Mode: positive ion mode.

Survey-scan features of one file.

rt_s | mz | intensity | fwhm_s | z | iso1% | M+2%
51 | 283.024 | 1.2e4 | 6 | - | - | -
51 | 464.096 | 9.4e3 | 4 | - | - | -
51 | 118.064 | 8.5e3 | 2 | - | - | -
51 | 301.072 | 4.5e3 | 3 | 1 | 27 | -
52 | 95.049 | 3.0e4 | 5 | 1 | 8 | -
52 | 91.054 | 2.8e4 | 4 | 1 | 8 | -
52 | 266.033 | 2.6e4 | 4 | - | - | -
52 | 204.061 | 8.4e3 | 3 | - | - | -
52 | 121.064 | 6.6e3 | 4 | - | - | -
52 | 250.054 | 3.6e3 | 3 | - | - | -
52 | 401.098 | 4.5e3 | 3 | - | - | -
52 | 317.996 | 7.5e3 | 5 | 1 | 17 | -
52 | 220.023 | 5.5e3 | 16 | - | - | -
52 | 349.986 | 4.0e3 | 4 | - | - | -
53 | 249.152 | 4.0e3 | 8 | - | - | -
54 | 241.976 | 3.9e3 | 6 | - | - | -
54 | 322.076 | 7.8e3 | 5 | - | - | -
54 | 360.024 | 7.6e3 | 6 | - | - | -
55 | 344.056 | 8.9e3 | 5 | - | - | -
55 | 173.029 | 8.9e3 | 4 | - | - | -
55 | 180.515 | 5.4e3 | 5 | - | - | -
55 | 204.978 | 3.7e3 | 3 | - | - | -
55 | 272.956 | 8.3e3 | 3 | - | - | -
55 | 189.521 | 6.1e3 | 5 | - | - | -
55 | 202.037 | 4.8e3 | 4 | - | - | -
55 | 86.096 | 1.9e4 | 3 | - | - | -
55 | 132.101 | 1.9e4 | 3 | 1 | 9 | -
55 | 240.972 | 5.8e3 | 5 | - | - | -
55 | 205.995 | 3.8e3 | 3 | - | - | -
57 | 298.045 | 8.5e3 | 3 | 1 | 17 | -
57 | 118.122 | 6.0e3 | 6 | - | - | -
57 | 218.974 | 4.8e3 | 8 | - | - | -
57 | 129.978 | 4.3e3 | 8 | - | - | -
58 | 218.151 | 8.8e3 | 3 | - | - | -
58 | 233.112 | 7.4e3 | 2 | - | - | -
58 | 255.006 | 3.6e3 | 8 | - | - | -
58 | 176.037 | 9.9e3 | 4 | - | - | -
58 | 232.927 | 5.2e3 | 4 | - | - | -
58 | 220.020 | 4.8e3 | 3 | - | - | -
60 | 318.017 | 4.4e3 | 4 | - | - | -
60 | 301.141 | 1.3e4 | 3 | - | - | -
60 | 347.149 | 1.2e4 | 3 | - | - | -
60 | 319.153 | 1.0e4 | 3 | 1 | 14 | -
60 | 432.236 | 9.8e3 | 3 | 1 | 21 | -
60 | 470.184 | 7.5e3 | 3 | 1 | 22 | -
60 | 200.075 | 7.3e3 | 4 | - | - | -
60 | 399.110 | 6.9e3 | 3 | 1 | 16 | -
60 | 275.090 | 6.5e3 | 3 | - | - | -
60 | 286.026 | 4.0e3 | 4 | - | - | -
60 | 238.036 | 3.9e3 | 3 | - | - | -
61 | 300.004 | 8.0e3 | 4 | - | - | -
61 | 364.135 | 5.0e3 | 3 | - | - | -
61 | 232.026 | 4.2e3 | 4 | - | - | -
61 | 292.079 | 4.0e3 | 4 | - | - | -
61 | 385.125 | 5.9e3 | 7 | - | - | -
61 | 198.938 | 2.2e4 | 2 | - | - | -
61 | 77.036 | 1.8e4 | 1 | - | - | -
61 | 375.182 | 1.2e4 | 1 | - | - | -
61 | 91.052 | 1.2e4 | 3 | - | - | -
61 | 231.907 | 9.8e3 | 30 | - | - | -
61 | 101.949 | 5.7e3 | 58 | - | - | -
61 | 192.938 | 4.3e3 | 2 | - | - | -
61 | 201.077 | 4.2e3 | 3 | - | - | -
61 | 216.948 | 4.1e3 | 3 | - | - | -
63 | 267.059 | 4.7e3 | 4 | - | - | -
63 | 339.078 | 7.3e3 | 3 | - | - | -
63 | 126.993 | 4.9e3 | 3 | - | - | -
64 | 202.179 | 4.8e3 | 7 | - | - | -
65 | 272.933 | 4.6e3 | 7 | - | - | -
65 | 187.056 | 5.4e3 | 12 | - | - | -
66 | 165.047 | 7.8e3 | 12 | - | - | -
67 | 239.962 | 4.1e3 | 3 | - | - | -
67 | 176.553 | 3.9e3 | 33 | - | - | -
67 | 208.943 | 4.6e3 | 85 | - | - | -
68 | 257.975 | 6.6e3 | 12 | - | - | -
69 | 311.122 | 4.1e3 | 5 | - | - | -
69 | 159.968 | 1.1e4 | 79 | - | - | -
69 | 255.006 | 3.9e3 | 7 | - | - | -
70 | 218.974 | 5.2e3 | 10 | - | - | -
70 | 137.969 | 3.7e3 | 20 | - | - | -
70 | 175.047 | 4.6e3 | 4 | - | - | -
70 | 145.005 | 4.3e3 | 4 | - | - | -
71 | 276.143 | 9.0e3 | 6 | - | - | -
71 | 236.073 | 3.0e4 | 8 | - | - | -
72 | 236.070 | 2.9e4 | 5 | - | - | -
72 | 129.979 | 4.4e3 | 3 | - | - | -
72 | 279.910 | 3.6e3 | 13 | - | - | -
73 | 182.984 | 4.5e3 | 59 | - | - | -
73 | 218.151 | 1.3e4 | 11 | - | - | -
73 | 167.551 | 3.8e3 | 4 | - | - | -
74 | 130.966 | 1.6e4 | 81 | - | - | -
74 | 126.989 | 4.9e3 | 26 | - | - | -
74 | 289.927 | 4.0e3 | 14 | - | - | -
74 | 146.975 | 3.8e3 | 20 | - | - | -
75 | 272.933 | 6.1e3 | 15 | - | - | -
75 | 153.065 | 4.5e3 | 4 | - | - | -
75 | 290.086 | 2.1e4 | 5 | 1 | 12 | 4
77 | 145.000 | 4.6e3 | 39 | - | - | -
77 | 165.044 | 7.1e3 | 4 | - | - | -
77 | 236.995 | 4.8e3 | 10 | - | - | -
